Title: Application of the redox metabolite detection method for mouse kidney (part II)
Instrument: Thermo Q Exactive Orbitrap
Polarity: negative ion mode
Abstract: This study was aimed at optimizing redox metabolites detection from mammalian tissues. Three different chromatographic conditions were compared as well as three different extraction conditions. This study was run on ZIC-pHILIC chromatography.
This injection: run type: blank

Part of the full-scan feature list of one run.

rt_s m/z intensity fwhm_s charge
324 431.031 3.1e4 6 -
325 150.002 3.6e4 48 -
325 141.056 2.9e4 13 -
325 227.129 2.6e4 6 -
327 132.868 5.4e4 13 -
327 137.036 5.0e4 31 -
327 125.900 4.9e4 12 -
327 207.945 4.2e4 12 -
327 111.045 3.8e4 16 -
327 206.163 2.9e4 9 -
327 292.891 2.9e4 3 -
327 162.894 2.6e4 15 -
327 238.889 2.4e4 4 -
328 99.009 4.8e4 55 -
328 371.066 4.2e4 30 -
328 116.035 3.1e4 12 -
328 524.829 3.1e4 4 -
328 313.910 2.8e4 4 -
328 130.993 2.8e4 9 -
328 283.256 2.8e4 4 -
330 169.087 5.7e4 9 -
330 184.961 3.0e4 6 -
330 74.994 2.5e4 10 -
330 448.842 2.4e4 4 -
331 380.906 3.1e4 30 -
331 235.134 2.8e4 9 -
331 236.096 2.7e4 12 -
331 141.056 2.5e4 30 -
331 145.014 2.5e4 22 -
333 239.129 2.6e4 12 -
333 173.118 3.9e4 24 -
333 187.098 3.9e4 16 -
333 257.239 3.2e4 6 -
333 236.174 2.9e4 6 -
334 94.993 5.5e4 13 -
334 156.955 4.6e4 27 -
334 234.872 3.6e4 4 -
334 191.108 3.2e4 21 -
334 466.852 2.8e4 7 -
334 145.087 2.6e4 10 -
